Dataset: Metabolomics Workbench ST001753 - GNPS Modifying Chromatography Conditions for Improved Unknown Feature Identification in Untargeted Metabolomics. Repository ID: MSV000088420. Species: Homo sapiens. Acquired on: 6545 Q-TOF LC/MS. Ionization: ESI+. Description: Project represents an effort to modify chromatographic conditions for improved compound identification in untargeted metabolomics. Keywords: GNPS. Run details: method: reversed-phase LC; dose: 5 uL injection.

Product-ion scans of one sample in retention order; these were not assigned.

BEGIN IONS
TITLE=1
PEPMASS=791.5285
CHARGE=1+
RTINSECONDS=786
723.540 999
724.542 205
664.467 103
791.532 61
540.473 22
END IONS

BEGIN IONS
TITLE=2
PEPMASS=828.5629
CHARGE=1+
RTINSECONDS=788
683.448 999
388.185 515
810.597 455
184.072 407
672.421 401
643.417 327
628.395 287
684.454 259
559.325 251
500.311 220
501.257 213
613.349 181
728.448 178
363.103 167
END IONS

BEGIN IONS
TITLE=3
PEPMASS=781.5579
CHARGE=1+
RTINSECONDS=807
184.072 999
781.555 977
185.076 127
86.097 32
186.075 10
END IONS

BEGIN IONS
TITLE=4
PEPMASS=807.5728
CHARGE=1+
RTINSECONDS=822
807.573 999
184.073 776
185.076 111
86.097 14
124.999 10
END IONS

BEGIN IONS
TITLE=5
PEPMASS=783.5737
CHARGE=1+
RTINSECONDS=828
783.569 999
184.073 854
185.076 135
86.097 24
724.482 22
186.079 15
600.489 12
104.109 11
545.346 10
END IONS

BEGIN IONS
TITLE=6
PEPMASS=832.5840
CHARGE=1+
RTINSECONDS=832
832.576 999
184.073 347
773.500 70
649.505 31
86.096 28
146.980 27
648.504 15
685.897 12
698.397 10
774.498 9
591.262 8
780.557 8
589.263 8
565.254 7
END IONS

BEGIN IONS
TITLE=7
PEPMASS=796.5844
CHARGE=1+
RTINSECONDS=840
184.073 999
796.583 791
785.588 123
784.577 65
788.555 59
786.590 57
146.982 29
86.096 28
747.487 25
124.999 14
748.502 14
749.496 14
185.075 13
623.500 11
END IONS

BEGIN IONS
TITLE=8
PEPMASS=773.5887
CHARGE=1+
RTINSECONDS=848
773.588 999
184.073 920
185.076 112
753.590 31
765.562 18
86.096 16
60.080 15
71.073 13
186.079 10
END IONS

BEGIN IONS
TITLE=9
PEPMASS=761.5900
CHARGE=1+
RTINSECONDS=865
761.589 999
184.073 916
185.076 119
186.077 14
86.096 12
END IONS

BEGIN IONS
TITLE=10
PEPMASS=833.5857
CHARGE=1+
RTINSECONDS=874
833.583 999
774.509 131
184.072 99
808.585 74
650.519 62
649.522 27
146.981 19
651.535 16
341.312 14
628.525 12
503.201 11
799.526 8
504.336 8
553.263 8
END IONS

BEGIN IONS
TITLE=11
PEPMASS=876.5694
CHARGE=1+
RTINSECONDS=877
808.582 999
876.566 342
809.583 208
749.505 60
625.518 33
86.097 17
146.979 12
END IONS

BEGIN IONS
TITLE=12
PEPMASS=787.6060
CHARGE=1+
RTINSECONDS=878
787.604 999
184.073 795
185.076 101
86.096 13
END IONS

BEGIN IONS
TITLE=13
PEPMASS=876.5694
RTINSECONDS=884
808.581 999
876.569 344
809.585 178
749.505 43
625.516 21
86.097 18
146.981 16
END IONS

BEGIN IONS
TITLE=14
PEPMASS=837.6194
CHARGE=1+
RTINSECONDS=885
837.617 999
184.073 583
185.077 162
86.097 21
796.577 12
809.573 10
184.022 10
87.100 7
797.590 7
816.594 7
777.527 6
506.346 6
END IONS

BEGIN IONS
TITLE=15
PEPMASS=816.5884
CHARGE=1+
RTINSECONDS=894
816.592 999
757.510 210
184.073 121
758.509 57
633.518 33
185.075 31
797.576 26
146.978 25
41.025 19
86.095 17
186.078 15
187.080 14
121.099 12
651.519 11
END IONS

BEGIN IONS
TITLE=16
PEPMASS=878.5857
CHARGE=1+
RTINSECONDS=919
810.597 999
878.585 345
811.601 172
751.521 49
627.531 22
86.095 17
807.629 15
146.980 14
605.540 13
END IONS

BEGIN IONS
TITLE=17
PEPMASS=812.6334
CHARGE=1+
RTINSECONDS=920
184.073 999
185.076 112
186.077 11
END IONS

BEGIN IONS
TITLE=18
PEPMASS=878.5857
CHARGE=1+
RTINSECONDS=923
810.596 999
878.583 319
811.606 169
751.523 49
627.535 28
146.981 24
855.106 22
86.096 20
844.604 16
808.617 14
808.648 14
184.075 12
END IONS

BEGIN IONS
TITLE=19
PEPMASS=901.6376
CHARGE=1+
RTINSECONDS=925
833.650 999
834.652 225
901.638 132
774.574 56
650.587 21
END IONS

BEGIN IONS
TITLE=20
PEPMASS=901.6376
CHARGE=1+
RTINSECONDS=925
833.649 999
834.651 205
901.639 155
774.572 42
650.588 26
86.094 14
END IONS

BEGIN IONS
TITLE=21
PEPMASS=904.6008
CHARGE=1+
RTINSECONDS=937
836.613 999
904.598 472
837.616 148
777.535 47
86.095 24
146.979 22
653.551 19
46.064 17
631.566 15
506.351 11
878.624 11
779.537 11
868.542 11
END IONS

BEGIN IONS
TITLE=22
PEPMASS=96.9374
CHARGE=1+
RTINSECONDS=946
55.946 999
55.055 950
71.097 153
54.935 79
55.978 37
END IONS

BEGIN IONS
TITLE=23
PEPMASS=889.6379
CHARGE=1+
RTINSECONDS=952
821.649 999
822.652 203
889.635 157
762.569 66
638.586 31
86.095 22
823.664 11
END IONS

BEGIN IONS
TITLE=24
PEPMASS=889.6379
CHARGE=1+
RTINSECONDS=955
821.648 999
822.650 212
889.636 119
762.575 76
638.580 22
821.515 20
325.000 19
822.461 16
195.014 13
822.204 13
822.345 10
END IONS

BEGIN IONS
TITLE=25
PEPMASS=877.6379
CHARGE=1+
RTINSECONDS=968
809.649 999
810.652 197
877.635 124
750.575 68
626.581 15
751.575 13
END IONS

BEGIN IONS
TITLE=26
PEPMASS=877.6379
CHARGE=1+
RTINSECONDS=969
809.650 999
810.653 217
877.635 116
750.575 52
626.586 17
751.577 13
END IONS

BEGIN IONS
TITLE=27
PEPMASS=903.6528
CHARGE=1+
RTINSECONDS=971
835.664 999
836.667 230
903.651 119
776.594 57
652.594 16
777.605 10
END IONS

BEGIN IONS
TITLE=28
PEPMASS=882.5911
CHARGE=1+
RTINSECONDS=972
882.591 999
598.348 124
860.121 108
849.642 102
644.351 61
809.641 57
849.131 54
860.611 53
837.108 52
321.033 51
304.982 50
836.138 45
356.068 36
836.078 26
END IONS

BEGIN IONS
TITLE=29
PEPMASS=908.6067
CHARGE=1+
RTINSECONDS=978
908.604 999
670.375 107
835.657 70
885.595 29
624.366 26
836.660 26
305.951 26
321.023 24
776.600 24
862.612 23
863.580 21
837.688 20
840.643 20
794.616 19
END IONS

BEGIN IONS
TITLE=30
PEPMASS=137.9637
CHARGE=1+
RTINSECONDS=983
52.949 999
121.087 466
77.474 115
65.942 80
END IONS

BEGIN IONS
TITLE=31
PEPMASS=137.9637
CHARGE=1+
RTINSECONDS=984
44.050 999
96.938 776
52.948 657
96.087 360
81.933 286
93.056 230
97.099 176
93.034 174
96.111 35
96.987 19
END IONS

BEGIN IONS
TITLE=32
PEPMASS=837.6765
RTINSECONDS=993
837.671 999
778.596 139
835.663 51
654.606 44
146.982 23
777.600 21
653.606 20
779.599 13
86.094 12
226.951 11
418.219 8
87.098 8
779.542 7
652.604 7
END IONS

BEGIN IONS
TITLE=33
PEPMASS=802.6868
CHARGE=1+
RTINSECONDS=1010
184.072 999
802.685 507
185.076 114
784.673 16
124.999 12
END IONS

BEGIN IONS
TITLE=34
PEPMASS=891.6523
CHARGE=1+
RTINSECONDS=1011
823.663 999
824.668 206
891.649 153
764.591 56
END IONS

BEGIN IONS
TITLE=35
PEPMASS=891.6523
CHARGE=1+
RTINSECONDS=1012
823.664 999
824.667 230
891.648 139
764.587 56
765.596 21
640.602 12
END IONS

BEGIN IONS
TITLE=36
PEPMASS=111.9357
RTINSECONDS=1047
55.054 999
70.941 659
68.025 561
70.979 549
55.933 370
81.935 329
53.037 291
71.929 226
67.017 157
51.940 75
68.049 49
84.045 27
END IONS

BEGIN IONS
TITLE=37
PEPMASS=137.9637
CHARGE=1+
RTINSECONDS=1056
81.936 999
111.056 811
96.898 670
49.946 456
96.934 419
43.018 394
78.040 384
93.068 252
82.061 126
END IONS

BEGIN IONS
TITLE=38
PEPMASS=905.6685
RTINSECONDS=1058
837.681 999
838.683 239
905.669 165
778.604 58
86.096 20
654.615 16
END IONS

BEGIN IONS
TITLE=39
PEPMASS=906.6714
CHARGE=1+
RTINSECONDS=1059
838.684 999
906.673 193
839.688 140
837.682 119
779.612 69
778.612 18
655.618 11
END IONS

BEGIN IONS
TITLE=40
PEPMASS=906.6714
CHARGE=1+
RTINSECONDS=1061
838.683 999
906.670 220
839.687 170
837.677 115
779.610 60
655.613 15
66.971 10
END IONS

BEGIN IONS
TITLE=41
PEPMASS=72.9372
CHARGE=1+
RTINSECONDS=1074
72.937 999
45.034 435
55.935 424
55.054 106
44.014 100
44.050 99
57.058 86
41.037 77
56.064 28
55.968 8
45.066 7
END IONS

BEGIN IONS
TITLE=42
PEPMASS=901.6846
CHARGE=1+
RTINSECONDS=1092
901.682 999
842.612 118
833.662 28
489.208 26
696.617 25
391.396 23
833.756 18
856.542 17
833.584 15
325.001 15
226.950 14
362.924 14
86.093 14
841.598 13
END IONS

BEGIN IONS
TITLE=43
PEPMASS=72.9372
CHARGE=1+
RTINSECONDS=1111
72.937 999
55.935 913
45.034 356
44.050 288
42.034 181
43.018 72
41.039 65
56.733 28
57.058 22
44.012 21
55.226 18
56.257 15
56.777 12
END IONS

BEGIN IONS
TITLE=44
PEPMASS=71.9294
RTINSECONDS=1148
71.929 999
55.935 735
44.050 224
55.957 134
57.056 32
43.953 29
56.936 19
END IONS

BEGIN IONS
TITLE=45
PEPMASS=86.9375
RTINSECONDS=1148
69.933 999
70.942 644
53.940 283
56.942 263
42.966 77
86.936 73
58.940 61
55.933 57
57.931 32
40.969 19
43.018 18
69.964 14
END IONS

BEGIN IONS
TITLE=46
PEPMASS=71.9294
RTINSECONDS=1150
71.929 999
55.935 915
55.957 130
44.014 62
55.054 34
56.049 34
44.050 33
42.035 19
56.075 13
END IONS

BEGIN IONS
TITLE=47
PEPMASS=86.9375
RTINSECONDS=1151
69.934 999
70.942 619
53.939 157
56.943 108
58.940 71
86.937 62
55.935 49
42.967 46
58.960 40
57.933 27
41.039 24
58.063 22
43.054 11
END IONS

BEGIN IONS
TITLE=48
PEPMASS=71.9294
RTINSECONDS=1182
71.929 999
55.935 884
55.957 286
42.034 223
44.050 213
53.941 52
56.049 40
57.057 30
END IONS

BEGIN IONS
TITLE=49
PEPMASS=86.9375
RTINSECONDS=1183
69.934 999
70.942 850
56.943 383
53.939 168
55.936 84
57.933 45
86.936 39
42.966 25
58.941 16
END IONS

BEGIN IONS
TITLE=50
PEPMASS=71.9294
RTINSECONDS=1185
71.929 999
55.934 857
44.050 332
55.054 156
57.057 156
43.952 142
70.064 94
56.936 57
53.937 54
56.051 33
40.044 17
44.073 12
END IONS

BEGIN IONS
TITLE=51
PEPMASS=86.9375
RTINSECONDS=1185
69.934 999
70.942 374
42.966 214
53.939 168
55.934 96
86.936 81
56.943 76
55.005 54
56.966 35
43.017 24
END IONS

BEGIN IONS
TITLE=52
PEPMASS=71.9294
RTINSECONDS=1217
71.929 999
55.935 611
44.050 133
42.035 94
57.057 83
44.013 64
55.054 61
55.957 57
56.050 41
40.645 38
END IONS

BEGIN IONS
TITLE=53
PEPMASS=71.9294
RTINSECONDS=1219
71.930 999
55.935 483
57.057 72
44.050 58
56.049 57
56.965 44
55.957 34
70.063 22
57.087 7
END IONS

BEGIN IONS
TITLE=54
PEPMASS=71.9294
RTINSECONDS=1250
71.930 999
55.935 257
44.050 172
55.957 107
56.050 98
42.035 92
57.057 34
53.939 25
64.015 21
END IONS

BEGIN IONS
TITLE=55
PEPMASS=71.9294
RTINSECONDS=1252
71.929 999
55.935 839
44.050 221
55.056 112
44.014 105
53.037 75
42.034 47
55.957 45
56.964 18
42.506 10
END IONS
